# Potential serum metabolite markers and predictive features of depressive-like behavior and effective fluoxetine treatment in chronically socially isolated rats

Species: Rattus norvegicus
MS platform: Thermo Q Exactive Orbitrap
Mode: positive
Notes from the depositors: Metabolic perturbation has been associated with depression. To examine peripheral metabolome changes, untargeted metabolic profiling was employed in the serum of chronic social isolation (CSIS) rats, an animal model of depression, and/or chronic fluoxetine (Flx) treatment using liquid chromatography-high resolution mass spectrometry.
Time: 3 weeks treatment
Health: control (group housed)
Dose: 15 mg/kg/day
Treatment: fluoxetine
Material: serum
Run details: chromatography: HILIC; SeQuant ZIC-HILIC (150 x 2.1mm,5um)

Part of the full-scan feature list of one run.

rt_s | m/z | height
483 | 98.984 | 5.6e4
486 | 146.117 | 1.4e6
486 | 573.302 | 7.4e5
486 | 452.276 | 4.8e5
486 | 110.060 | 3.9e5
486 | 84.044 | 3.1e5
486 | 123.085 | 3.0e5
486 | 118.065 | 2.6e5
486 | 139.988 | 2.2e5
486 | 181.014 | 1.9e5
486 | 162.076 | 1.2e5
486 | 83.040 | 1.1e5
486 | 201.991 | 8.2e4
486 | 169.977 | 7.9e4
486 | 92.110 | 7.5e4
486 | 85.084 | 7.4e4
486 | 83.082 | 7.2e4
486 | 186.981 | 6.2e4
486 | 97.076 | 5.9e4
489 | 546.282 | 1.2e6
489 | 174.126 | 5.4e5
489 | 104.070 | 4.0e5
489 | 155.118 | 3.6e5
489 | 224.011 | 3.5e5
489 | 196.016 | 2.0e5
493 | 824.613 | 1.5e6
493 | 823.639 | 1.7e5
496 | 768.551 | 1.5e6
496 | 83.052 | 2.3e5
500 | 800.613 | 1.5e6
500 | 824.576 | 1.3e6
500 | 822.561 | 1.3e6
500 | 796.617 | 1.3e6
500 | 770.564 | 6.6e5
503 | 84.508 | 1.0e6
503 | 207.112 | 9.6e5
503 | 184.073 | 3.4e5
503 | 816.641 | 2.8e5
506 | 748.581 | 1.2e6
506 | 744.587 | 1.1e6
506 | 81.617 | 5.2e5
506 | 718.572 | 5.0e5
506 | 184.064 | 2.4e5
506 | 131.533 | 1.3e5
510 | 720.551 | 1.5e6
510 | 104.112 | 1.0e6
510 | 102.091 | 4.1e5
510 | 522.281 | 3.2e5
513 | 842.587 | 1.2e6
513 | 840.571 | 6.6e5
513 | 205.120 | 6.3e5
513 | 838.556 | 6.3e5
513 | 143.118 | 5.5e5
513 | 796.545 | 4.1e5
513 | 818.587 | 3.1e5
513 | 176.128 | 2.2e5
513 | 524.297 | 1.5e5
513 | 61.028 | 1.3e5
516 | 132.094 | 1.4e6
516 | 132.095 | 1.3e6
516 | 120.044 | 1.0e6
516 | 856.567 | 9.7e5
516 | 165.126 | 8.9e5
516 | 144.102 | 8.9e5
516 | 148.133 | 8.8e5
516 | 828.535 | 6.8e5
516 | 854.551 | 6.3e5
516 | 790.557 | 5.2e5
516 | 273.053 | 4.7e5
516 | 145.049 | 3.0e5
516 | 75.031 | 2.9e5
516 | 870.543 | 2.5e5
516 | 114.091 | 2.4e5
516 | 872.559 | 1.7e5
516 | 810.525 | 1.3e5
516 | 836.540 | 1.0e5
519 | 874.577 | 4.6e5
519 | 132.115 | 4.5e5
519 | 70.065 | 3.1e5
519 | 132.055 | 1.2e5
519 | 89.506 | 8.6e4
523 | 83.057 | 7.1e5
523 | 846.546 | 3.5e5
523 | 168.039 | 1.5e5
523 | 284.330 | 7.4e4
526 | 74.096 | 4.7e5
526 | 125.015 | 4.5e5
526 | 166.041 | 3.3e5
526 | 69.045 | 3.2e5
526 | 171.149 | 2.0e5
526 | 650.437 | 1.8e5
526 | 179.062 | 1.6e5
526 | 342.335 | 1.5e5
526 | 127.012 | 1.2e5
526 | 98.060 | 1.2e5
529 | 69.070 | 1.4e6
529 | 82.065 | 7.6e5
529 | 80.049 | 6.7e5
529 | 160.133 | 5.4e5
529 | 102.055 | 2.9e5
529 | 229.154 | 2.1e5
529 | 83.080 | 1.0e5
529 | 366.335 | 9.6e4
529 | 122.096 | 9.4e4
529 | 109.521 | 9.1e4
533 | 148.096 | 1.6e6
533 | 783.635 | 1.5e6
533 | 110.020 | 1.3e6
533 | 759.634 | 1.2e6
533 | 173.128 | 1.1e6
533 | 757.619 | 1.0e6
533 | 154.990 | 6.4e5
533 | 273.052 | 5.9e5
533 | 197.000 | 4.0e5
533 | 829.711 | 2.5e5
533 | 146.111 | 2.1e5
533 | 130.533 | 2.0e5
533 | 181.014 | 1.5e5
533 | 184.985 | 1.2e5
533 | 79.041 | 1.2e5
533 | 147.114 | 1.1e5
536 | 718.591 | 4.7e5
536 | 622.406 | 4.5e5
536 | 200.128 | 2.5e5
536 | 162.076 | 1.4e5
539 | 123.055 | 1.0e6
539 | 102.128 | 1.6e5
539 | 81.046 | 1.1e5
542 | 150.058 | 1.2e6
542 | 158.117 | 1.1e5
546 | 60.480 | 1.1e6
546 | 84.057 | 1.1e6
546 | 223.107 | 7.4e5
546 | 140.010 | 2.1e5
546 | 98.984 | 2.0e5
546 | 124.999 | 1.8e5
546 | 166.026 | 1.7e5
546 | 209.054 | 1.4e5
549 | 131.091 | 1.0e6
549 | 542.323 | 7.7e5
549 | 130.587 | 3.8e5
552 | 83.057 | 1.0e6
552 | 130.083 | 7.0e5
552 | 496.409 | 2.7e5
552 | 113.071 | 2.6e5
552 | 104.103 | 2.1e5
552 | 130.334 | 1.9e5
556 | 508.339 | 1.3e6
556 | 102.055 | 7.4e5
556 | 478.327 | 6.5e5
556 | 135.027 | 6.0e5
556 | 124.334 | 4.9e5
556 | 103.086 | 3.2e5
556 | 71.071 | 2.7e5
556 | 71.072 | 1.8e5
556 | 83.069 | 1.7e5
559 | 492.306 | 4.1e5
559 | 91.950 | 2.1e5
559 | 60.081 | 9.8e4
562 | 506.359 | 1.4e6
562 | 380.255 | 7.9e5
562 | 90.091 | 6.0e5
562 | 64.016 | 4.7e5
562 | 584.333 | 4.7e5
562 | 202.118 | 4.1e5
562 | 189.123 | 4.0e5
562 | 195.123 | 3.7e5
562 | 86.060 | 2.8e5
562 | 540.365 | 2.4e5
562 | 127.072 | 2.4e5
562 | 342.336 | 1.6e5
562 | 83.081 | 1.1e5
562 | 83.066 | 1.1e5
562 | 88.112 | 6.0e4
562 | 116.107 | 6.0e4
562 | 85.060 | 5.1e4
565 | 141.113 | 1.1e6
565 | 512.333 | 9.3e5
565 | 245.149 | 4.2e5
565 | 74.096 | 4.2e5
565 | 468.343 | 3.8e5
565 | 157.097 | 3.0e5
565 | 382.270 | 2.9e5
565 | 534.317 | 1.6e5
565 | 445.271 | 1.3e5
565 | 102.127 | 1.3e5
565 | 120.055 | 1.3e5
565 | 69.045 | 9.5e4
565 | 196.016 | 6.9e4
569 | 72.081 | 1.3e6
569 | 266.074 | 8.8e5
569 | 168.065 | 6.4e5
569 | 144.065 | 6.0e5
569 | 129.102 | 4.6e5
569 | 132.080 | 2.5e5
569 | 115.054 | 2.2e5
569 | 184.932 | 1.2e5
569 | 225.959 | 9.0e4
569 | 122.096 | 8.7e4
572 | 180.086 | 1.1e6
572 | 378.159 | 9.3e5
572 | 357.106 | 3.4e5
572 | 85.028 | 3.0e5
572 | 359.103 | 2.9e5
572 | 162.112 | 2.3e5
572 | 221.091 | 1.9e5
572 | 127.039 | 1.7e5
572 | 383.115 | 7.9e4
572 | 134.117 | 4.6e4
575 | 120.102 | 1.3e6
575 | 142.086 | 4.7e5
575 | 88.050 | 3.9e5
575 | 128.107 | 9.9e4
578 | 298.148 | 1.5e6
578 | 84.081 | 1.3e6
578 | 76.075 | 1.2e6
578 | 249.008 | 1.0e6
578 | 114.066 | 9.5e5
578 | 815.697 | 9.3e5
578 | 576.327 | 9.1e5
578 | 758.566 | 8.7e5
578 | 592.322 | 8.5e5
578 | 80.049 | 7.6e5
578 | 786.597 | 4.4e5
578 | 810.597 | 3.9e5
578 | 782.566 | 3.3e5
578 | 328.138 | 3.2e5
578 | 111.055 | 3.2e5
578 | 814.684 | 2.8e5
578 | 159.091 | 2.8e5
578 | 60.056 | 2.7e5
578 | 203.052 | 2.7e5
578 | 552.329 | 2.4e5
578 | 558.316 | 2.2e5
578 | 279.133 | 2.2e5
578 | 600.328 | 2.0e5
578 | 215.979 | 1.8e5
578 | 784.580 | 1.6e5
578 | 290.122 | 1.5e5
578 | 817.702 | 1.5e5
578 | 806.564 | 1.3e5
578 | 133.061 | 1.2e5
578 | 258.133 | 1.2e5
578 | 142.065 | 1.2e5
578 | 218.138 | 1.1e5
578 | 808.579 | 1.1e5
578 | 130.533 | 1.0e5
578 | 602.344 | 7.1e4
578 | 139.050 | 7.0e4
582 | 64.016 | 9.9e5
582 | 277.088 | 9.5e5
582 | 105.042 | 5.9e5
582 | 126.066 | 1.4e5
582 | 126.034 | 9.8e4
582 | 122.084 | 6.7e4
585 | 150.112 | 1.1e6
585 | 136.042 | 1.0e6
585 | 158.105 | 8.7e5
585 | 60.045 | 6.3e5
585 | 143.081 | 2.3e5
585 | 497.055 | 1.3e5
588 | 338.049 | 1.2e6
588 | 719.056 | 1.1e6
588 | 179.040 | 1.1e6
588 | 177.043 | 9.6e5
588 | 340.046 | 8.5e5
588 | 98.096 | 7.7e5
588 | 707.073 | 6.3e5
588 | 336.052 | 5.2e5
588 | 712.064 | 5.2e5
588 | 140.107 | 4.4e5
588 | 285.046 | 3.9e5
588 | 552.057 | 3.6e5
588 | 721.053 | 3.5e5
588 | 342.043 | 3.3e5
588 | 112.112 | 3.0e5
588 | 446.052 | 2.8e5
588 | 551.059 | 2.4e5
588 | 71.037 | 1.4e5
591 | 158.128 | 9.0e5
591 | 247.128 | 8.2e5
595 | 248.148 | 7.1e5
595 | 367.149 | 1.3e5
598 | 197.000 | 1.1e6
598 | 84.057 | 7.9e5
598 | 245.160 | 7.6e5
598 | 144.113 | 7.1e5
598 | 180.021 | 6.9e5
598 | 224.011 | 6.6e5
598 | 67.042 | 4.8e5
598 | 196.016 | 3.3e5
601 | 84.081 | 1.4e6
601 | 164.070 | 4.9e5
601 | 295.128 | 3.3e5
601 | 530.214 | 2.8e5
604 | 127.076 | 1.6e6
604 | 156.074 | 9.0e5
604 | 160.075 | 6.3e5
604 | 95.049 | 4.7e5
607 | 118.094 | 1.5e6
607 | 118.066 | 1.5e6
607 | 110.020 | 1.1e6
607 | 118.097 | 1.0e6
607 | 122.027 | 3.3e5
611 | 118.052 | 7.0e5
611 | 160.035 | 3.7e5
611 | 156.042 | 3.7e5
614 | 116.065 | 1.2e6
614 | 116.064 | 7.0e5
614 | 116.063 | 4.4e5
614 | 197.103 | 2.5e5
614 | 815.695 | 1.3e5
617 | 121.081 | 1.2e6
617 | 157.097 | 5.4e5
617 | 257.021 | 4.0e5
617 | 98.060 | 2.1e5
617 | 139.119 | 1.4e5
617 | 786.597 | 9.9e4
617 | 79.041 | 8.4e4
620 | 148.096 | 3.0e5
620 | 158.081 | 2.4e5
620 | 76.076 | 1.8e5
624 | 178.086 | 1.5e6
624 | 230.149 | 2.3e5
624 | 111.055 | 1.4e5
624 | 129.066 | 9.0e4
624 | 82.042 | 7.5e4
624 | 150.112 | 6.2e4
624 | 107.060 | 4.6e4
627 | 245.149 | 7.5e5
627 | 83.058 | 6.6e5
627 | 88.075 | 4.5e5
627 | 88.039 | 3.1e5
627 | 297.144 | 2.0e5
627 | 141.066 | 1.1e5
627 | 151.096 | 8.3e4
627 | 213.123 | 7.7e4
627 | 366.335 | 7.4e4
627 | 106.052 | 5.8e4
627 | 228.195 | 5.1e4
627 | 171.112 | 4.7e4
627 | 217.104 | 4.6e4
627 | 142.110 | 4.2e4
627 | 180.065 | 3.8e4
627 | 523.357 | 3.7e4
627 | 198.112 | 3.3e4
627 | 371.314 | 2.4e4
630 | 134.081 | 1.5e6
630 | 64.016 | 1.0e6
630 | 105.042 | 8.2e5
630 | 123.055 | 6.1e5
630 | 456.185 | 5.1e5
630 | 194.117 | 4.5e5
630 | 280.138 | 4.3e5
630 | 86.060 | 4.1e5
630 | 255.097 | 3.4e5
630 | 146.117 | 3.3e5
630 | 204.123 | 1.8e5
630 | 216.123 | 1.6e5
630 | 181.008 | 1.3e5
630 | 160.075 | 1.0e5
630 | 173.078 | 8.6e4
630 | 160.037 | 7.7e4
630 | 204.134 | 7.3e4
630 | 129.102 | 5.8e4
630 | 518.320 | 5.7e4
630 | 328.320 | 5.5e4
630 | 126.066 | 5.2e4
630 | 133.031 | 4.7e4
630 | 234.076 | 3.8e4
630 | 118.122 | 3.7e4
630 | 171.138 | 3.2e4
630 | 200.128 | 3.2e4
630 | 73.084 | 3.1e4
630 | 189.046 | 2.5e4
633 | 259.092 | 7.3e5
633 | 212.095 | 2.6e5
633 | 231.145 | 2.0e5
633 | 225.086 | 1.5e5
633 | 80.049 | 1.0e5
633 | 215.139 | 9.4e4
633 | 88.112 | 9.4e4
633 | 175.107 | 7.3e4
633 | 132.055 | 7.1e4
633 | 212.149 | 4.9e4
633 | 100.039 | 3.1e4
633 | 236.083 | 2.6e4
633 | 226.012 | 2.6e4
637 | 79.989 | 6.3e5
637 | 143.081 | 6.2e5
637 | 88.075 | 5.4e5
637 | 262.128 | 3.3e5
637 | 156.102 | 2.9e5
637 | 203.139 | 1.7e5
637 | 195.122 | 1.6e5
637 | 220.088 | 1.4e5
637 | 120.055 | 1.4e5
637 | 759.569 | 8.4e4
637 | 208.060 | 6.1e4
637 | 221.092 | 5.4e4
